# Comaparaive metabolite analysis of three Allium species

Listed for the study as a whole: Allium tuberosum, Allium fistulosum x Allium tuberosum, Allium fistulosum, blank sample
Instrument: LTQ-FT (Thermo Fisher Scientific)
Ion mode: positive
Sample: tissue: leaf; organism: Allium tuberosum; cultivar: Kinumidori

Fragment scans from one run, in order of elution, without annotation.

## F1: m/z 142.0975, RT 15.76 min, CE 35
strong (>30%): 97.974
medium (5-30%): 114.076

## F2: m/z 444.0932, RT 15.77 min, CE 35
strong (>30%): 380.064 314.951 251.103
medium (5-30%): 426.063
weak (<5%): 425.106 369.136

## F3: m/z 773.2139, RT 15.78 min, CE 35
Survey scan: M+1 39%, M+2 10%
strong (>30%): 611.062
medium (5-30%): 449.137 287.134

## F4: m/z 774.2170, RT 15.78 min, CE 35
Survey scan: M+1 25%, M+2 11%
strong (>30%): 612.112 611.068
medium (5-30%): 755.476 450.178 449.018 287.155
weak (<5%): 288.159

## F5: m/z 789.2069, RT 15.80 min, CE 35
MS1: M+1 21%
strong (>30%): 770.406 627.069
medium (5-30%): 771.433 745.258 743.237 692.093 652.368 638.234 634.202 629.649 609.410 605.464 585.253 583.230 480.320 474.141 464.946 303.251

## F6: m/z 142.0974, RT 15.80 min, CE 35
strong (>30%): 97.972
medium (5-30%): 114.041

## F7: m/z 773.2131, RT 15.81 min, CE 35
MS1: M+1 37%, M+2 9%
strong (>30%): 611.069
medium (5-30%): 449.102 287.097

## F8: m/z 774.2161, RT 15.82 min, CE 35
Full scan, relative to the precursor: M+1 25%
strong (>30%): 612.129
medium (5-30%): 611.064 450.186 449.207 288.042 287.140

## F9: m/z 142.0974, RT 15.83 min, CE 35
strong (>30%): 97.954
medium (5-30%): 114.019

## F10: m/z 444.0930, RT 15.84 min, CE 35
strong (>30%): 380.132 314.919 251.121
weak (<5%): 426.175 369.020

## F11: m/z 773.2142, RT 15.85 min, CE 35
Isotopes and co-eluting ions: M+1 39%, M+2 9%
strong (>30%): 610.985
medium (5-30%): 449.179 287.117

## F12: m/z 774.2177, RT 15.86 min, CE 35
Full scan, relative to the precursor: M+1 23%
strong (>30%): 612.118 611.166
medium (5-30%): 755.987 593.090 450.095 448.991 287.150
weak (<5%): 642.186 594.362 432.170 288.117

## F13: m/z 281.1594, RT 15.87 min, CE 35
strong (>30%): 265.028
medium (5-30%): 266.037 262.960 249.088 162.096 136.095 120.143
weak (<5%): 245.187 235.088

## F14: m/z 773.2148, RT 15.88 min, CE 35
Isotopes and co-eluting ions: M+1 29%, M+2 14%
strong (>30%): 611.088
medium (5-30%): 449.079 287.101
weak (<5%): 756.860

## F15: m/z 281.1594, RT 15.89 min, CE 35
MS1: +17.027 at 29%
strong (>30%): 264.980
medium (5-30%): 266.027 263.036 162.120
weak (<5%): 249.120 235.122

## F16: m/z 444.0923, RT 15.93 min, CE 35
strong (>30%): 380.084 315.011 251.175
medium (5-30%): 426.080
weak (<5%): 369.035

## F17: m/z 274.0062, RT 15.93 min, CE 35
strong (>30%): 256.107 255.198 245.923 233.088 228.052
medium (5-30%): 261.256 250.969 238.259 231.277 230.044 226.951 217.239 214.212 189.082 185.160 170.090 168.185 163.101

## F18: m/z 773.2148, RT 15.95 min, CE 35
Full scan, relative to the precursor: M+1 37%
strong (>30%): 611.091 449.146
medium (5-30%): 755.341 741.243 610.404 592.810 287.108
weak (<5%): 757.013 743.152 729.163 591.909 413.077

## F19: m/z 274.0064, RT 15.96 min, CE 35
strong (>30%): 256.133 255.138 245.898 232.831 228.087
medium (5-30%): 265.220 258.123 256.998 250.916 242.246 238.165 232.021 230.151 227.111 214.081 211.218 210.080 184.114

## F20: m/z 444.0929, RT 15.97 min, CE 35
strong (>30%): 380.043 314.946 251.181
medium (5-30%): 426.117
weak (<5%): 369.035

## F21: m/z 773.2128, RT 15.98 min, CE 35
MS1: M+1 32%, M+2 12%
strong (>30%): 610.944 449.047 287.029
medium (5-30%): 755.122 738.307 728.853 687.010 383.173
weak (<5%): 755.892 746.187 653.213 639.034 431.234 368.905

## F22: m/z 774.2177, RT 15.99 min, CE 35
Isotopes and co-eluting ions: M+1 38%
strong (>30%): 690.116 643.322 611.931 611.054 586.311 450.109 449.025 288.322 287.092
medium (5-30%): 742.953 731.348 716.087 712.072 658.387 641.849 621.444 617.190 330.116

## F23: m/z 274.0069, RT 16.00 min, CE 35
strong (>30%): 265.952 256.084 246.112 245.008 230.240 228.146 216.916 210.073 207.247
medium (5-30%): 252.991 252.063 238.239 232.968 231.022 215.181 199.238 183.193 135.114

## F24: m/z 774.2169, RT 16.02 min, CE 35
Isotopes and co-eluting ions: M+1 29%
strong (>30%): 612.053 611.223 449.993 448.852 287.227
medium (5-30%): 762.252 756.561 755.577 741.378 692.416 642.111 593.990 488.060 487.151 480.112 330.286 288.121 230.917

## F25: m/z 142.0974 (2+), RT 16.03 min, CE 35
strong (>30%): 98.010
medium (5-30%): 113.950
weak (<5%): 132.648

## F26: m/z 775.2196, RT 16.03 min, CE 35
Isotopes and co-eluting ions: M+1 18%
strong (>30%): 686.344 613.156 595.067 570.320 564.571 543.127 315.142
medium (5-30%): 757.376 662.475 647.734 643.427 611.955 577.119 563.349 541.107 494.847 451.219 289.050

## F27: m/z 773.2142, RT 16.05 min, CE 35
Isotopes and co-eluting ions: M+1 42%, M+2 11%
strong (>30%): 610.999 449.186 287.148
medium (5-30%): 756.135 431.140
weak (<5%): 754.969 641.350 593.253 491.085 473.068 328.985

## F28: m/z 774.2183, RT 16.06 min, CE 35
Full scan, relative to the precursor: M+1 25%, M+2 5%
strong (>30%): 612.064 610.968 450.049 449.038 287.011
medium (5-30%): 758.052 755.932 593.079 472.912 432.253 431.357 412.832 288.216
weak (<5%): 603.467 395.073 377.029 365.368 329.205

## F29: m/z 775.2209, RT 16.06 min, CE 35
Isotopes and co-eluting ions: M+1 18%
strong (>30%): 757.797 743.445 711.390 675.950 659.927 612.884
medium (5-30%): 632.286 611.388 601.640 592.958 563.348 487.229 469.733 451.126 449.169 439.279 300.167 287.027

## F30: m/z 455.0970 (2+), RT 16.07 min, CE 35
strong (>30%): 442.584 441.009 440.051 437.238 436.477 426.803 425.153 421.555 419.202 292.259
medium (5-30%): 616.413 445.157 414.289 408.608 374.772 371.393 293.070 206.324

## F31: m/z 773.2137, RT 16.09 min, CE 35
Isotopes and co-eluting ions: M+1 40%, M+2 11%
strong (>30%): 610.985 449.073 287.049
medium (5-30%): 754.979 473.116 329.247
weak (<5%): 716.474 653.463 593.017 431.208

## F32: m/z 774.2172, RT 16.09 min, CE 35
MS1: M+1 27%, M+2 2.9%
strong (>30%): 612.051 610.856 450.051 449.057 288.148 287.169
medium (5-30%): 762.644 756.227 755.052 715.300 705.872 553.819 490.939 432.148 431.263 430.651 383.014 329.238

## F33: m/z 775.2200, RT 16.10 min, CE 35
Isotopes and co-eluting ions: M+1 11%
strong (>30%): 743.603 688.153 660.453 654.970 642.538 613.071 612.127 457.119 450.495 375.969 288.193
medium (5-30%): 758.162 757.312 736.314 610.962 452.811 438.932 377.268

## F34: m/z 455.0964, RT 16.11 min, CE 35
strong (>30%): 439.929 437.060 436.172 425.121 397.156
medium (5-30%): 445.662 438.885 418.993 408.945 382.982 375.295 373.245 367.127 339.142 326.011 324.332 293.220 290.741

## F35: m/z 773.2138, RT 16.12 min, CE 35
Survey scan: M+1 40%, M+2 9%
strong (>30%): 611.109 449.060 287.105
medium (5-30%): 755.220 680.785 610.478 431.216 383.125 299.205
weak (<5%): 744.188 660.450 652.768 592.825 497.727 473.008 365.230 353.196 329.269

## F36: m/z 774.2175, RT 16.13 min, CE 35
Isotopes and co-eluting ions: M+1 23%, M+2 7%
strong (>30%): 611.868 450.157 449.080 288.133 287.199
medium (5-30%): 756.435 755.114 728.918 696.841 635.076 621.523 612.484 610.747 530.125 432.133 431.080 395.297 383.131

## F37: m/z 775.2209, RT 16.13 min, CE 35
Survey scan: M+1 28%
strong (>30%): 755.074 744.890 701.648 695.511 613.050 582.957 287.121
medium (5-30%): 757.320 739.281 714.383 711.447 684.604 621.295 565.054 530.202 451.395 396.149 386.290

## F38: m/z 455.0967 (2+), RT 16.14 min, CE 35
strong (>30%): 570.046 538.927 445.603 439.913 439.163 437.175 436.045 408.990 406.271 404.128 382.819 380.605 349.003 346.250 321.069 293.134 292.195 270.156

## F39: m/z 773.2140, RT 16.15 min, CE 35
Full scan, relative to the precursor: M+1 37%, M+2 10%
strong (>30%): 610.914 449.033 287.050
medium (5-30%): 754.997 719.177 593.112 556.911 473.189 431.252 395.185 329.060
weak (<5%): 641.304 481.133 299.064

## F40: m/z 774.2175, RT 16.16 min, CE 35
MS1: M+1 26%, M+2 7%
strong (>30%): 612.043 610.978 450.203 449.122 288.164 287.153
medium (5-30%): 758.033 755.155 730.523 693.206 692.520 672.967 635.350 593.713 530.140 510.656 329.241 326.300

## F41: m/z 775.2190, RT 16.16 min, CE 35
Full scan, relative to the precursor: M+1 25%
strong (>30%): 757.202 753.638 702.109 645.275 613.118 451.150 449.136 286.903
medium (5-30%): 739.243 685.424 665.760 631.290 595.252 478.082 449.943 414.838 385.279 288.054

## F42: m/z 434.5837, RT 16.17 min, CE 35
strong (>30%): 418.140 417.025 416.057 402.220 388.917 388.086
medium (5-30%): 398.107 389.966 385.242 377.187 370.222 345.686 343.969 329.222 327.258 296.911 272.007 248.126

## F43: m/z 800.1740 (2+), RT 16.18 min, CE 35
strong (>30%): 1274.061 1149.980 826.229 449.114 287.110
medium (5-30%): 1150.938 1113.040 1058.782 846.596 827.099 782.507 781.666 637.130 619.752 608.377 466.273 454.062 375.492

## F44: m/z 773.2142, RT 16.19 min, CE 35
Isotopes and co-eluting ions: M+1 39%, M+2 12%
strong (>30%): 610.987 449.043 287.121
medium (5-30%): 758.802 755.170 430.972 311.178
weak (<5%): 732.932 593.266 581.266 517.084 491.497 329.143 299.263

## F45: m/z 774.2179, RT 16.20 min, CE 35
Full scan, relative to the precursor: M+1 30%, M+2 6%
strong (>30%): 753.943 744.466 612.042 611.217 593.432 450.163 449.037 288.095 287.131
medium (5-30%): 755.635 722.992 719.065 683.024 659.864 528.409 431.987 412.164 300.019

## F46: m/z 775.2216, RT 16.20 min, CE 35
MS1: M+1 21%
strong (>30%): 758.461 746.654 729.140 623.513 613.263 451.012 450.206 448.947 409.402 289.013 288.208
medium (5-30%): 766.030 701.989 692.581 663.218 651.901 612.124 287.155

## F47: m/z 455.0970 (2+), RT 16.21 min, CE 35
strong (>30%): 439.940 437.063 436.148 413.261 321.113 291.999
medium (5-30%): 764.382 546.985 438.625 418.888 411.125 404.307 391.296 349.052 347.902 333.142 293.220 260.962

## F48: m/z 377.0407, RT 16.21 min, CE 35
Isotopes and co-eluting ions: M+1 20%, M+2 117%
strong (>30%): 308.980 308.032

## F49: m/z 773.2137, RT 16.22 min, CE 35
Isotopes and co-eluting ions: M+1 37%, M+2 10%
strong (>30%): 610.975 449.057 287.045
medium (5-30%): 756.388 755.209 754.333 751.846 735.341 593.139 575.105 558.975 534.571 475.012 353.084 328.946 297.189
weak (<5%): 758.479 641.053

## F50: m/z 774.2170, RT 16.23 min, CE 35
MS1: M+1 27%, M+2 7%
strong (>30%): 753.285 611.863 450.151 287.104
medium (5-30%): 756.168 631.122 610.815 581.985 575.124 545.358 530.064 507.941 453.832 449.156 438.818 383.183 306.376 299.286

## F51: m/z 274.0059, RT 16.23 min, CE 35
strong (>30%): 256.176 255.224 246.132 228.088 213.241
medium (5-30%): 265.134 257.910 233.058 227.282 226.086 204.180 202.921 198.129 195.218 189.243 185.112 182.078 168.212

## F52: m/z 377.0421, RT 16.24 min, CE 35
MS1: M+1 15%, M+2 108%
strong (>30%): 308.998
medium (5-30%): 307.977

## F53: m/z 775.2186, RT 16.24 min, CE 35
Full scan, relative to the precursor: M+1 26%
strong (>30%): 757.231 699.176 652.315 644.729 631.588 613.142 531.427 530.209 449.960 449.078 287.953
medium (5-30%): 751.919 703.620 678.943 630.342 622.064 451.109 439.268

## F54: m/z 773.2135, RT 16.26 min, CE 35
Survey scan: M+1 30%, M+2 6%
strong (>30%): 610.898 449.195 287.191
medium (5-30%): 755.173 741.367 739.563 736.371 711.861 657.453 641.357 622.525 619.606 593.146 547.329 542.356 479.289 473.332 454.804

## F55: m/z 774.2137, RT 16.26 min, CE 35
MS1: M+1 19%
strong (>30%): 763.804 757.296 756.149 641.429 612.147 611.028 553.302 450.050 288.164 257.034
medium (5-30%): 724.422 714.078 700.975 640.301 571.247 456.796 449.156 378.282

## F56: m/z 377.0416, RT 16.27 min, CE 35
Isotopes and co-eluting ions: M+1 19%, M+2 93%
strong (>30%): 309.024 308.121

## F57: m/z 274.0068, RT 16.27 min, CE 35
strong (>30%): 256.207 246.078 230.146 168.172
medium (5-30%): 265.114 258.843 252.263 251.031 247.073 245.249 244.080 233.072 227.164 218.123 217.099 209.996 202.229 149.148

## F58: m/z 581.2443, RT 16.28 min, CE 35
strong (>30%): 571.677 563.124 551.464 369.315 368.237 367.227 257.002
medium (5-30%): 570.783 562.460 552.495 549.194 548.187 535.044 419.389 418.086 401.231 336.413 333.328

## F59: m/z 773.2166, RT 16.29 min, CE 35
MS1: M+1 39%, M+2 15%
strong (>30%): 743.705 698.222 658.719 610.998 580.813 560.313 449.130 329.098 287.207
medium (5-30%): 756.304 755.290 754.392 680.035 667.124 639.671 600.704 500.086 383.012

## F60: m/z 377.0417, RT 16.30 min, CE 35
strong (>30%): 309.022 307.924
